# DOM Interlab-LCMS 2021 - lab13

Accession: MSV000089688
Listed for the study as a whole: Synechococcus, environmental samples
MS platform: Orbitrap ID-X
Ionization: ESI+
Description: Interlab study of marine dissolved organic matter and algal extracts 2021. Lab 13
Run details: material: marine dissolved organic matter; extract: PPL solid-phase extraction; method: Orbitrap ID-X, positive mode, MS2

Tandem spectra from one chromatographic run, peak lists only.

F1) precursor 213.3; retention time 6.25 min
Very strong (above 60% of base peak): [153.2,125.2,107.2,177.3]
Strong (25-60%): [97.2,135.2,93.1,213.3,149.2,195.3,153.2,95.1,79.1,93.2]
Medium (5-25%): [67.1,159.2,163.2,85.1]

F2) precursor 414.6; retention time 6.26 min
Very strong (above 60% of base peak): [379.5,397.5]
Strong (25-60%): [361.5,333.5,351.5,170.2,319.4,365.5,414.6,347.5,414.6,301.4,337.5]
Medium (5-25%): [315.4,273.4,379.6,319.4,414.7]

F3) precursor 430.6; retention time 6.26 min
Very strong (above 60% of base peak): [395.5]
Strong (25-60%): [413.6,395.6,335.4,363.5,377.5,381.5,349.5,367.5,317.4,430.7,430.7,377.5]
Medium (5-25%): [331.4,413.6,289.4,353.5,303.4]

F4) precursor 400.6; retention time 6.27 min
Very strong (above 60% of base peak): [400.6,365.5,383.5]
Strong (25-60%): [365.5,347.5,337.5,319.4,305.4,347.5,351.5,400.6,383.5,400.6,333.4,323.4,319.5]

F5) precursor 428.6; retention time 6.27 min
Very strong (above 60% of base peak): [393.5]
Strong (25-60%): [375.5,411.6,393.5,411.5,347.5,333.5,365.5,428.6,361.5,365.5,315.4]
Medium (5-25%): [379.5,273.4,347.5,287.4,428.7]

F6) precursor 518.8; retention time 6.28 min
Very strong (above 60% of base peak): [117.2,173.5]
Strong (25-60%): [103.1,118.2,467.6,485.6]
Medium (5-25%): [502.7,484.6,453.6,393.5,421.6,501.7,161.2,487.7,425.6,104.1,452.6,502.7]

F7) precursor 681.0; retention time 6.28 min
Very strong (above 60% of base peak): [103.1]
Strong (25-60%): [173.5]
Medium (5-25%): [681.0,681.0,89.1,133.2,645.9,131.2,235.4,111.2,87.1,277.4,180.2,93.5,99.5,310.1,260.4,112.2]

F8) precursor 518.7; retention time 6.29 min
Very strong (above 60% of base peak): [117.2]
Strong (25-60%): [103.1,518.8]
Medium (5-25%): [87.1,161.2,501.8,133.2,89.1,173.5,147.2,465.6,518.8,465.6,483.6,103.2,249.4,451.6,518.7]

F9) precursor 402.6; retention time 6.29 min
Very strong (above 60% of base peak): [367.5,402.6,176.3]
Strong (25-60%): [349.5,385.5,86.2,335.4,307.4,321.5,339.5,353.5,289.4,402.7,325.5,261.4]
Medium (5-25%): [317.4,275.4,335.4]

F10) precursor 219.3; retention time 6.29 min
Very strong (above 60% of base peak): [219.3]
Medium (5-25%): [162.2,219.3,83.2,55.1,137.2,219.3,63.1,109.2]
Weak (below 5%): [159.2,219.4,159.2,177.2,187.2,173.3,159.3,219.4,145.2]

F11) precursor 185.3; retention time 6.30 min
Very strong (above 60% of base peak): [149.2]
Strong (25-60%): [107.2,167.3,93.2,121.2,125.2,79.1]
Medium (5-25%): [131.2,81.2,109.2,105.2,91.1,55.1,55.1,97.2,67.1]
Weak (below 5%): [71.1,61.1]

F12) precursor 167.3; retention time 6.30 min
Very strong (above 60% of base peak): [149.2,107.2]
Strong (25-60%): [79.1,167.3,109.2,93.2,131.2,81.2,121.2]
Medium (5-25%): [105.2,125.2,91.1,55.1,55.1,67.1,85.0,71.1]
Weak (below 5%): [61.1]

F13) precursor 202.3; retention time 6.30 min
Very strong (above 60% of base peak): [167.3,149.2]
Strong (25-60%): [107.2,185.3]
Medium (5-25%): [121.2,125.2,131.2,79.1,93.2,109.2,105.2,81.2]
Weak (below 5%): [91.1,97.2,67.1,55.1,55.1,61.1]

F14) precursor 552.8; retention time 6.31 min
Very strong (above 60% of base peak): [535.7,518.7,517.7,521.7,552.8,552.8,499.7,173.5]
Strong (25-60%): [517.7,503.7,535.8,536.7,552.7,517.6,111.2,453.6,439.5,457.6]

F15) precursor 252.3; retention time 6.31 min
Very strong (above 60% of base peak): [210.2]
Strong (25-60%): [238.3,252.4,252.3]
Medium (5-25%): [252.4,252.4,166.2,192.3,222.2,59.1,220.3,252.3,192.3,234.3]
Weak (below 5%): [173.5,150.2,193.3,164.3]

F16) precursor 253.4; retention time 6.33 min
Very strong (above 60% of base peak): [222.2,193.3]
Strong (25-60%): [235.3,253.4,207.3,175.2,105.2,147.2,179.2,151.2,235.4,119.2,221.3,165.3]
Medium (5-25%): [143.2,253.4,133.2,211.3]

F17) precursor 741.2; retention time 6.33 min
Very strong (above 60% of base peak): [89.1,133.2]
Strong (25-60%): [724.2,741.2,177.3]
Medium (5-25%): [725.2,87.1,173.5,221.4,175.3,90.2]
Weak (below 5%): [134.2,233.1,131.2,395.5,257.6,253.8,136.5]

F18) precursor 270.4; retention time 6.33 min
Very strong (above 60% of base peak): [238.3,196.3,270.4]
Strong (25-60%): [210.3,270.4,206.3,252.4,253.4,178.3,270.5,270.5]
Medium (5-25%): [166.3,150.2,235.3,165.3,193.3,252.3,69.1]

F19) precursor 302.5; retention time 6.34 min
Very strong (above 60% of base peak): [302.5]
Medium (5-25%): [302.4,229.4,214.4,287.3]
Weak (below 5%): [230.4,288.3,286.3,259.3]

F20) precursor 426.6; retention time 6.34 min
Very strong (above 60% of base peak): [393.5,393.5]
Strong (25-60%): [411.6,375.5,411.5,365.5,347.5,333.5,379.5,361.5,365.5,347.5]
Medium (5-25%): [379.5,315.4,361.4,329.5,319.4]

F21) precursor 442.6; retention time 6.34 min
Very strong (above 60% of base peak): [407.5,425.6]
Strong (25-60%): [407.6,389.5,379.5,393.5,361.5,347.5,389.5,442.6,425.6,375.5,329.4,361.5]
Medium (5-25%): [408.5,333.5,442.7]

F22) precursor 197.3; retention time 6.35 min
Very strong (above 60% of base peak): [179.3,197.3]
Strong (25-60%): [133.2,137.2,119.2,107.2,135.3,91.1,161.3,165.2,93.2,55.1,137.2,151.3]
Medium (5-25%): [81.2,95.1,105.2,101.1]

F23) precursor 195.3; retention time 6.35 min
Very strong (above 60% of base peak): [135.2,195.3]
Strong (25-60%): [154.3,107.2,89.1]
Medium (5-25%): [149.2,177.3,93.2,79.1,133.2,171.2,153.2,173.5,121.2,91.1,195.3,114.1,110.1]

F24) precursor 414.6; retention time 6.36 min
Very strong (above 60% of base peak): [379.5,397.5]
Strong (25-60%): [319.4,414.6,333.5,361.5,351.5,365.5,347.5,414.6,301.4,379.6,273.4,337.5]
Medium (5-25%): [305.4,315.4]

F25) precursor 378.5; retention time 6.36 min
Very strong (above 60% of base peak): [378.5]
Strong (25-60%): [158.2,378.6,378.6]
Medium (5-25%): [378.6,378.5,220.3,346.5,301.4,360.5,361.5,348.4,361.5,346.5,347.5,360.5,343.5]
Weak (below 5%): [330.4]

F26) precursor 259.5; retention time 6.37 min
Very strong (above 60% of base peak): [168.3,259.5,114.2,60.1]
Strong (25-60%): [210.4,114.2,200.4]
Medium (5-25%): [55.1,84.1,55.1,259.4,86.2,97.2,72.1,97.2,157.2,242.3]
Weak (below 5%): [115.2]

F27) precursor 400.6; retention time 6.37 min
Very strong (above 60% of base peak): [365.5,365.5,383.5]
Strong (25-60%): [337.5,400.6,305.4,347.5,319.4,351.5,347.5,101.2,333.4,323.4,319.5,383.5,333.5]

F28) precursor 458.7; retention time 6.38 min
Very strong (above 60% of base peak): [423.6]
Strong (25-60%): [405.6,423.5,441.6,391.5,377.5,363.5,363.5,345.5,395.5,409.5,359.5,373.5,441.6,377.5,409.6]
Medium (5-25%): [458.7,458.7]

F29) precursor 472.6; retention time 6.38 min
Very strong (above 60% of base peak): [437.6,437.6]
Strong (25-60%): [419.6,377.5,455.6,419.5,405.5,391.5,359.5,455.6,409.6,423.5,401.6,405.6,391.6,331.4]
Medium (5-25%): [472.7,472.7]

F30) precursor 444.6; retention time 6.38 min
Very strong (above 60% of base peak): [411.6,393.5,411.5,379.5]
Strong (25-60%): [333.5,351.5,379.5,351.5,383.5,429.6,319.4,365.5,361.5,365.5,397.5,347.5]

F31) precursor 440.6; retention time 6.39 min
Very strong (above 60% of base peak): [407.5,407.6,425.6]
Strong (25-60%): [389.5,425.6,389.5,379.5,361.5,375.5,393.5,361.5,347.5,375.5,329.5,347.5,333.5]

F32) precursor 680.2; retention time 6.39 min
Very strong (above 60% of base peak): [680.2]
Strong (25-60%): [662.2]
Medium (5-25%): [663.2,209.4,114.2,322.6,549.0,435.8]
Weak (below 5%): [228.4,567.0,341.6,550.0,173.5,452.8,339.6,226.4,436.8,323.6]

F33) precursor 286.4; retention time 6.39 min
Very strong (above 60% of base peak): [165.3,286.5]
Strong (25-60%): [269.4,251.4,286.5]
Medium (5-25%): [187.3,123.2,233.3,205.3,125.2,223.4,209.3,215.3,237.3,121.2,111.2,177.2]

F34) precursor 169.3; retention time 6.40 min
Very strong (above 60% of base peak): [109.2]
Strong (25-60%): [81.2,91.1,169.3]
Medium (5-25%): [137.2,127.2,95.1,141.2,79.1,99.2,67.1,151.2,123.2]
Weak (below 5%): [95.2,85.1,169.2,99.1,55.1]

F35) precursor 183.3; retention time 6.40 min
Very strong (above 60% of base peak): [137.2,119.2,91.1,95.2,123.2,109.2,67.1]
Strong (25-60%): [109.2,93.2,81.2,95.1,114.1,183.3,183.2,165.3,105.2]
Medium (5-25%): [113.2,55.1]

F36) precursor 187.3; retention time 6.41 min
Very strong (above 60% of base peak): [109.2,81.2]
Strong (25-60%): [137.2,169.3]
Medium (5-25%): [141.2,127.2,91.1,99.2,85.1,187.3,67.1,79.1,155.2,88.1,187.3,123.2,95.1]
Weak (below 5%): [146.8]

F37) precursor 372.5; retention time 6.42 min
Very strong (above 60% of base peak): [372.6,337.5]
Strong (25-60%): [355.5,309.4,277.4,298.5,291.4,372.6,372.6,323.4,319.4,372.6,305.4,231.3]
Medium (5-25%): [259.4,337.5]

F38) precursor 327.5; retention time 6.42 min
Very strong (above 60% of base peak): [327.5]
Strong (25-60%): [141.2,309.5]
Medium (5-25%): [111.1,277.4,249.4,171.2,145.2,173.2,97.1,241.4,131.2,295.5,81.2,201.4,113.2,296.4,107.2]

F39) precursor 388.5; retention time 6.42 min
Very strong (above 60% of base peak): [388.6]
Medium (5-25%): [215.4,353.5,325.5,388.6,243.4]
Weak (below 5%): [72.2,293.4,307.4,353.5,146.3,116.2,339.4,335.5,321.4,275.4,356.4]

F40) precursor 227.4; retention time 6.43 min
Very strong (above 60% of base peak): [113.2]
Strong (25-60%): [191.3,91.1,209.3,109.2,163.3,145.2,57.1]
Medium (5-25%): [95.1,99.1,149.2,85.1,227.4,135.2,67.1,121.2,123.2]
Weak (below 5%): [177.2]

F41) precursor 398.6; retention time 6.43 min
Very strong (above 60% of base peak): [363.5,381.5]
Strong (25-60%): [398.6,398.6,345.5,317.5,303.4,381.5,335.5,349.5,173.5,366.5,398.5,321.5,363.5]
Medium (5-25%): [331.4]

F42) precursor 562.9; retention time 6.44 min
Very strong (above 60% of base peak): [117.2]
Strong (25-60%): [103.1,562.9]
Medium (5-25%): [173.5,87.1,161.2,133.2,89.1,545.8,562.8,147.2,118.2,562.8]
Weak (below 5%): [509.7,103.2,104.1,235.4,249.4]

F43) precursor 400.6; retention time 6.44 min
Very strong (above 60% of base peak): [117.2]
Medium (5-25%): [400.6,161.2,400.6,365.5,365.5,383.5,337.5,383.5,347.5,351.5,305.4,319.5,118.2]
Weak (below 5%): [341.4,347.5]

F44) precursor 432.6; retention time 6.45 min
Very strong (above 60% of base peak): [432.7,397.5]
Strong (25-60%): [365.5,432.7,379.5,337.5,351.5,319.4,432.6]
Medium (5-25%): [383.5,347.5,369.5,432.7,277.4,291.4,333.5,415.6,397.5]

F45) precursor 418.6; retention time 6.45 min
Very strong (above 60% of base peak): [418.6,418.7]
Strong (25-60%): [383.5,351.5,365.5,323.4]
Medium (5-25%): [355.5,418.6,337.5,305.4,369.5,383.5,365.5,333.4,401.5,418.6,277.4]

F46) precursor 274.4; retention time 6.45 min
Very strong (above 60% of base peak): [239.4,193.3]
Strong (25-60%): [113.2,221.3,111.2,101.2,211.3,111.2,257.4,175.3]
Medium (5-25%): [151.3,147.3,203.3,109.2,274.4,169.3]

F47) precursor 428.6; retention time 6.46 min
Very strong (above 60% of base peak): [393.5,411.6]
Strong (25-60%): [375.5,393.5,411.5,361.5,347.5,315.4,379.5,333.5,428.6,365.5,333.4]
Medium (5-25%): [428.7,329.5,319.4,379.5]

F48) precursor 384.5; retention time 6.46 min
Very strong (above 60% of base peak): [349.5,367.5]
Strong (25-60%): [307.4,384.5,321.5,289.4,335.4,349.5,303.4,384.6,331.5,367.5,331.4,317.4,384.6,366.5]

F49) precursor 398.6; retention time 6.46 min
Very strong (above 60% of base peak): [117.2]
Medium (5-25%): [365.5,365.5,383.5,337.5,383.5,161.2,347.5,305.4,351.5,323.4,319.5,319.4,333.4,347.5,277.4]

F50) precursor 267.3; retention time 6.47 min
Very strong (above 60% of base peak): [58.1]
Strong (25-60%): [222.2]
Medium (5-25%): [267.3,267.5,143.2,207.3,267.4]
Weak (below 5%): [193.3,161.3,147.2,189.3,249.4,235.3,175.2,161.2,119.2,203.3,207.3]

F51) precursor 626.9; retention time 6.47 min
Very strong (above 60% of base peak): [184.3]
Strong (25-60%): [142.2]
Medium (5-25%): [125.2,124.2,216.3,185.3]
Weak (below 5%): [110.2,201.3,626.9,166.3,573.7,111.2,173.5,591.8,169.2,146.8,610.8,609.8]

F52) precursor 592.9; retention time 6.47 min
Very strong (above 60% of base peak): [117.2]
Strong (25-60%): [89.1,133.2]
Medium (5-25%): [575.9,592.9,575.8,177.3,173.5,161.2,576.9,173.5,592.8]
Weak (below 5%): [592.9,557.8,525.7,111.2,87.1,575.7]

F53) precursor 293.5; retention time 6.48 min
Very strong (above 60% of base peak): [86.2,180.3]
Strong (25-60%): [120.2]
Medium (5-25%): [196.2,248.4,276.4,293.5,293.5,208.3,262.4,188.3,69.1,293.4,119.1,197.2,293.4,69.1,121.2]

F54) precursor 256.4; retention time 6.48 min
Very strong (above 60% of base peak): [113.2,193.3,111.2,221.3,175.3,101.2,111.2]
Strong (25-60%): [151.3,225.3,133.2,239.4,137.2,165.2,109.2,121.2,203.3]
Medium (5-25%): [193.2]

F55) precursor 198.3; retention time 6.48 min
Very strong (above 60% of base peak): [124.2]
Strong (25-60%): [198.3]
Medium (5-25%): [138.2,166.3]
Weak (below 5%): [96.2,110.2,152.3,93.2,149.2,95.2,121.2,110.2,198.3,120.2,79.1,148.2]

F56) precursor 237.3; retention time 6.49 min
Very strong (above 60% of base peak): [124.2,198.3]
Medium (5-25%): [221.3,138.2,179.3,111.2,166.3,161.3,133.2,193.3,175.3,179.2,109.2,137.2,119.2,203.3]
Weak (below 5%): [55.1,123.2]

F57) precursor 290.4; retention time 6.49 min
Very strong (above 60% of base peak): [290.5,227.4]
Strong (25-60%): [195.3,237.3,177.3,169.3]
Medium (5-25%): [223.3,205.3,290.5,163.2,111.2,125.2,181.3,173.5,149.2,107.2,243.3]
Weak (below 5%): [115.2]

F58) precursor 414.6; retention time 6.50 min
Very strong (above 60% of base peak): [381.5,381.5,363.5]
Strong (25-60%): [367.5,399.6,349.5,321.5,353.5,399.5,335.5,353.5,321.4,335.4,303.4,367.5,331.4]

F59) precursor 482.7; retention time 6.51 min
Very strong (above 60% of base peak): [447.6,465.6]
Strong (25-60%): [482.7,429.6,482.7,447.6,401.6,415.6,419.6,447.6,369.5,387.5,466.6,433.6,482.8,429.6,448.6,465.6]

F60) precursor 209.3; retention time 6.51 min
Very strong (above 60% of base peak): [191.3,149.2]
Strong (25-60%): [163.3,173.3,177.3,209.3,145.2,131.2,121.2]
Medium (5-25%): [135.2,85.0,93.2,107.2,91.1,95.1,121.2,109.2]
Weak (below 5%): [103.1]

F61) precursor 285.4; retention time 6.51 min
Very strong (above 60% of base peak): [235.3,207.3]
Strong (25-60%): [193.3,165.3,189.3,285.4,175.2,253.4,147.2,111.2,161.3,225.3,267.4,119.2]
Medium (5-25%): [137.2,179.3,253.2,115.2]

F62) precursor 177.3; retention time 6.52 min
Very strong (above 60% of base peak): [149.2,177.3]
Strong (25-60%): [93.2,121.2]
Medium (5-25%): [131.2,105.2,117.2,91.1,79.1,107.2,121.2,177.3,135.2,159.2,119.2,173.5,177.2]
Weak (below 5%): [55.1]

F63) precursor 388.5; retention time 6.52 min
Very strong (above 60% of base peak): [388.6,388.7]
Medium (5-25%): [215.4,353.5,197.3,325.5,388.6,293.4,353.5,371.5,321.4,307.4,86.2,146.3,335.4,225.3,311.4]

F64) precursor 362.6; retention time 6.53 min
Very strong (above 60% of base peak): [362.6]
Medium (5-25%): [257.3,331.5,362.6,362.5,272.5]
Weak (below 5%): [146.2,299.4,267.4,173.5,309.4,362.6,271.4,295.4,327.5,362.5]

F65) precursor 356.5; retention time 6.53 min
Very strong (above 60% of base peak): [158.2]
Strong (25-60%): [297.3,321.5,339.5,159.2,243.4,356.4]
Medium (5-25%): [237.2,356.6,70.1,261.4,293.4,229.2,303.4,247.3,307.4,89.1,265.2]

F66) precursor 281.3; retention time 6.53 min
Very strong (above 60% of base peak): [222.2]
Medium (5-25%): [281.3,60.1,143.2]
Weak (below 5%): [281.4,223.2,281.4,263.4,175.2,203.3,221.3,161.2,161.3,147.2,173.5,221.3,189.3,203.3]

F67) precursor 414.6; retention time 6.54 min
Very strong (above 60% of base peak): [379.5,397.5]
Strong (25-60%): [361.5,351.5,379.6,333.5,319.4,365.5,347.5,414.6,301.4,361.5,414.6,337.5,273.4,291.4]
Medium (5-25%): [414.7]

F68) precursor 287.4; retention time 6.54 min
Very strong (above 60% of base peak): [114.2,287.4]
Strong (25-60%): [287.4,173.5,101.2,287.5,239.3,136.2,111.2]
Medium (5-25%): [122.2,95.2,181.3,100.2,164.2,227.4,149.2,177.2,196.2]

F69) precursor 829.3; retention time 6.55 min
Very strong (above 60% of base peak): [173.5]
Strong (25-60%): [173.5]
Medium (5-25%): [89.1,133.2,813.3,391.5,667.6,481.4,579.7,175.2,209.8,180.5,120.2,112.4,117.7,97.2,102.7,92.8]

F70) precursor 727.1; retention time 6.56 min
Very strong (above 60% of base peak): [147.2]
Strong (25-60%): [191.3,95.1,173.5]
Medium (5-25%): [145.2,340.5,727.2,118.1,189.3,235.3,121.2,674.1,192.3,217.3,89.1,663.9,296.7,675.1]

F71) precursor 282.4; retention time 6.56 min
Very strong (above 60% of base peak): [224.2]
Medium (5-25%): [60.1,282.4,143.2,223.2,250.4,222.3,265.4,205.3,265.4,264.4,177.3,190.3,282.5,223.3,282.4]
Weak (below 5%): [282.4,163.2]

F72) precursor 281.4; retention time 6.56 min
Very strong (above 60% of base peak): [222.2]
Medium (5-25%): [143.2,281.3,60.1,221.3,281.4,179.3,221.3,203.3,281.4,161.3,235.4,263.4,223.2,221.3,175.2,203.3,217.3]

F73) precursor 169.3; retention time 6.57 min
Very strong (above 60% of base peak): [141.2]
Strong (25-60%): [95.2,123.2,81.2]
Medium (5-25%): [109.2,169.3,55.1,95.1,67.1,137.2,57.1,83.1,79.1,91.1,93.2]
Weak (below 5%): [99.2,105.2,81.1]

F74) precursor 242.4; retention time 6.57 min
Very strong (above 60% of base peak): [168.2]
Strong (25-60%): [151.2,169.3,211.3,193.3,165.3,242.4]
Medium (5-25%): [242.5,168.3,123.2,186.3,147.2,119.2,207.3,242.4,242.4]
Weak (below 5%): [55.1,132.1]
